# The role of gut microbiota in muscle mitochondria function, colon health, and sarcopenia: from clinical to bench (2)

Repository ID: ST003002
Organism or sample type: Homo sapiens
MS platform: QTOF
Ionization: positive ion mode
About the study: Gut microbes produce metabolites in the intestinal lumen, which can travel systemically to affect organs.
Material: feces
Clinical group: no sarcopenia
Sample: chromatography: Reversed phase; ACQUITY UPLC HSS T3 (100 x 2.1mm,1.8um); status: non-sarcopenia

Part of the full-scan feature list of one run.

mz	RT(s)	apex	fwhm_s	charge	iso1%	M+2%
480.979	728	1.0e3	2	-	-	-
82.998	728	9.6e2	2	-	-	-
578.958	728	6.9e2	8	-	-	-
141.040	728	6.4e2	2	-	-	-
242.985	728	5.8e2	3	-	-	-
556.964	729	9.4e2	3	-	-	-
333.017	729	4.3e2	2	-	-	-
514.929	729	3.1e2	4	-	-	-
457.283	730	8.1e2	4	-	-	-
187.064	730	7.4e2	11	-	-	-
576.934	730	4.3e2	2	-	-	-
345.053	730	3.4e2	4	-	-	-
315.964	730	7.1e2	5	-	-	-
590.914	730	6.6e2	3	-	-	-
102.969	730	5.8e2	9	-	-	-
812.932	730	4.1e2	2	-	-	-
592.910	730	3.8e2	2	-	-	-
418.946	731	8.1e2	4	-	-	-
354.941	731	7.1e2	8	-	-	-
199.001	731	7.0e2	7	-	-	-
434.922	731	6.8e2	4	-	-	-
374.938	731	6.1e2	10	-	-	-
100.957	731	3.6e2	3	-	-	-
532.927	731	3.2e2	5	-	-	-
175.028	731	5.5e2	9	-	-	-
200.997	731	3.0e2	3	-	-	-
98.962	732	1.0e3	9	-	-	-
356.940	733	7.5e2	9	-	-	-
456.941	735	3.3e2	5	-	-	-
130.109	735	3.0e2	3	-	-	-
381.297	736	5.7e2	12	-	-	-
344.984	738	5.6e2	10	-	-	-
130.159	738	3.4e2	11	-	-	-
186.119	739	2.9e2	4	-	-	-
278.954	741	3.8e2	10	-	-	-
115.957	743	4.3e2	3	-	-	-
87.044	744	8.5e2	15	-	-	-
74.932	744	5.9e2	3	-	-	-
89.060	744	4.2e2	12	-	-	-
107.070	744	4.9e2	18	-	-	-
80.948	744	4.5e2	3	-	-	-
205.143	747	3.7e2	10	-	-	-
338.967	749	4.6e2	7	-	-	-
262.981	750	4.1e2	7	-	-	-
104.993	750	7.1e2	13	-	-	-
86.061	751	3.3e2	9	-	-	-
82.998	752	3.3e2	11	-	-	-
80.948	753	2.9e2	5	-	-	-
100.076	754	3.8e2	6	-	-	-
124.024	755	8.9e2	17	-	-	-
175.028	756	3.5e2	8	-	-	-
130.109	756	4.5e2	25	-	-	-
98.962	756	3.3e2	11	-	-	-
71.953	757	2.7e2	5	-	-	-
107.967	758	4.4e2	17	-	-	-
272.937	758	3.0e2	5	-	-	-
159.992	761	3.9e2	15	-	-	-
86.061	762	3.2e2	3	-	-	-
185.116	766	2.8e2	4	-	-	-
142.938	767	4.3e2	28	-	-	-
194.963	767	3.9e2	28	-	-	-
218.974	769	4.2e2	19	-	-	-
116.438	773	5.1e2	16	-	-	-
130.966	774	3.0e2	6	-	-	-
94.041	778	4.4e2	114	-	-	-
100.076	778	3.3e2	6	-	-	-
96.962	778	2.9e2	5	-	-	-
144.982	780	8.6e2	44	-	-	-
87.938	783	6.3e2	29	-	-	-
90.936	783	3.8e2	19	-	-	-
104.959	784	2.8e2	4	-	-	-
56.966	787	3.1e2	4	-	-	-
218.924	788	4.0e2	53	-	-	-
234.890	789	3.3e2	20	-	-	-
74.932	789	3.3e2	8	-	-	-
61.527	789	3.6e2	11	-	-	-
100.957	789	3.3e2	4	-	-	-
115.957	790	3.6e2	5	-	-	-
116.437	792	4.3e2	8	-	-	-
71.930	793	2.9e2	7	-	-	-
124.965	794	4.6e2	50	-	-	-
205.987	796	2.7e2	5	-	-	-
81.938	797	3.2e2	4	-	-	-
56.966	798	3.2e2	9	-	-	-
61.527	798	3.1e2	14	-	-	-
74.932	800	4.1e2	33	-	-	-
99.925	800	4.0e2	52	-	-	-
90.936	800	3.0e2	3	-	-	-
108.962	802	3.9e2	55	-	-	-
91.015	806	2.9e2	3	-	-	-
56.966	806	2.9e2	3	-	-	-
100.957	806	4.6e2	41	-	-	-
126.999	806	2.6e2	15	-	-	-
101.008	807	3.2e2	2	-	-	-
194.962	808	2.9e2	3	-	-	-
78.023	809	5.3e2	43	-	-	-
234.890	810	3.8e2	10	-	-	-
131.974	811	3.3e2	22	-	-	-
148.976	811	2.5e2	9	-	-	-
217.038	812	3.4e2	28	-	-	-
158.019	813	3.2e2	8	-	-	-
143.995	813	3.0e2	6	-	-	-
85.943	813	3.0e2	17	-	-	-
126.999	814	3.3e2	6	-	-	-
116.437	815	2.8e2	3	-	-	-
91.015	816	3.4e2	9	-	-	-
116.928	817	3.5e2	14	-	-	-
184.045	817	3.1e2	14	-	-	-
159.032	817	3.3e2	12	-	-	-
65.966	819	2.4e2	4	-	-	-
98.962	820	1.1e3	46	-	-	-
148.977	821	2.7e2	8	-	-	-
233.004	821	3.8e2	20	-	-	-
240.988	821	3.0e2	9	-	-	-
170.982	821	2.6e2	7	-	-	-
158.017	823	3.1e2	3	-	-	-
86.061	824	2.8e2	9	-	-	-
65.966	824	2.6e2	2	-	-	-
131.974	824	3.7e2	6	-	-	-
371.941	827	3.8e2	14	-	-	-
94.041	828	3.5e2	21	-	-	-
80.948	828	3.0e2	7	-	-	-
148.976	830	2.4e2	5	-	-	-
158.019	831	3.5e2	10	-	-	-
184.045	831	3.4e2	3	-	-	-
159.032	831	2.8e2	6	-	-	-
61.527	832	4.5e2	21	-	-	-
131.974	832	3.0e2	8	-	-	-
87.938	836	3.3e2	7	-	-	-
